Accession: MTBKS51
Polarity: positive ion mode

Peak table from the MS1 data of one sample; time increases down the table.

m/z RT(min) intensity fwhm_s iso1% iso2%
380.320 12.12 3.6e1 6 - -
366.307 12.13 4.2e1 5 - -
401.276 12.16 3.7e1 5 - -
445.316 12.16 2.9e1 4 - -
115.963 12.17 3.5e1 11 - -
454.371 12.19 6.8e1 5 - -
184.982 12.19 5.9e1 20 - -
186.965 12.20 5.7e1 8 - -
153.954 12.20 3.6e1 3 - -
143.957 12.20 3.6e1 11 - -
151.950 12.22 4.9e1 47 - -
572.430 12.23 8.0e1 13 - -
335.277 12.23 6.4e1 6 - -
616.454 12.23 4.6e1 13 - -
573.442 12.25 3.4e1 4 - -
111.519 12.26 4.4e1 51 - -
441.357 12.26 3.5e1 11 - -
467.352 12.29 3.1e1 29 - -
528.407 12.30 1.2e2 10 35 -
154.989 12.30 4.0e1 5 - -
542.422 12.31 3.8e1 16 - -
141.983 12.31 3.3e1 4 - -
498.390 12.32 6.4e1 31 - -
182.965 12.32 5.3e1 7 - -
454.364 12.33 7.3e1 14 39 -
572.436 12.33 4.6e1 2 - -
440.352 12.34 1.1e2 23 - -
379.302 12.34 6.6e1 13 - -
141.958 12.35 5.6e1 7 - -
184.985 12.35 5.1e1 8 - -
423.328 12.35 3.9e1 17 - -
366.315 12.35 4.7e1 13 - -
335.274 12.36 6.4e1 35 - -
205.083 12.36 3.1e1 6 - -
396.327 12.37 6.5e1 35 - -
454.364 12.37 5.9e1 14 - -
556.435 12.37 3.9e1 9 - -
468.372 12.37 3.4e1 18 - -
128.949 12.37 3.3e1 22 - -
130.005 12.38 4.3e1 4 - -
572.429 12.38 4.2e1 26 - -
182.958 12.38 4.0e1 4 - -
277.173 12.39 3.5e1 8 - -
158.001 12.40 7.4e1 35 - -
143.961 12.40 4.0e1 9 - -
277.178 12.40 3.2e1 8 - -
121.959 12.42 3.2e1 21 - -
498.392 12.43 5.0e1 16 - -
130.965 12.43 3.4e1 14 - -
101.070 12.44 3.8e1 31 - -
153.951 12.44 3.8e1 8 - -
130.007 12.45 4.7e1 43 - -
112.516 12.46 3.3e1 38 - -
182.966 12.46 5.8e1 8 - -
600.451 12.48 3.5e1 9 - -
528.405 12.51 5.8e1 4 - -
440.351 12.51 5.7e1 18 - -
141.955 12.51 3.8e1 6 - -
396.327 12.52 4.4e1 7 - -
153.950 12.52 4.1e1 6 - -
184.982 12.53 7.1e1 8 - -
512.406 12.53 4.5e1 13 - -
379.302 12.53 3.4e1 9 - -
468.384 12.54 4.1e1 3 - -
205.082 12.55 3.3e1 8 - -
140.993 12.56 3.7e1 11 - -
143.962 12.57 3.5e1 4 - -
184.984 12.61 6.6e1 8 14 -
528.403 12.61 5.4e1 7 - -
115.963 12.61 3.9e1 29 - -
102.506 12.62 7.3e1 212 - -
141.958 12.62 3.7e1 7 - -
125.960 12.62 3.1e1 8 - -
484.378 12.64 7.1e1 11 - -
205.086 12.64 3.1e1 9 - -
468.390 12.65 3.9e1 6 - -
141.985 12.65 3.1e1 5 - -
600.458 12.67 3.4e1 15 - -
512.406 12.68 5.9e1 9 - -
528.398 12.68 4.6e1 4 - -
143.958 12.71 3.9e1 13 - -
141.959 12.73 3.8e1 3 - -
149.952 12.73 7.4e1 107 - -
556.434 12.73 4.7e1 17 - -
279.158 12.74 4.2e1 8 31 -
396.327 12.77 3.9e1 9 - -
498.392 12.78 3.2e1 7 - -
468.383 12.79 4.7e1 10 - -
528.406 12.80 5.3e1 21 - -
410.350 12.80 4.2e1 8 - -
149.021 12.83 1.3e2 36 - -
600.456 12.83 3.5e1 16 - -
112.518 12.83 3.0e1 5 - -
440.356 12.84 5.6e1 17 - -
153.951 12.84 4.5e1 10 - -
223.988 12.86 3.6e1 5 - -
141.958 12.87 3.3e1 5 - -
380.320 12.87 3.1e1 12 - -
542.415 12.88 3.0e1 10 - -
572.430 12.89 3.3e1 10 - -
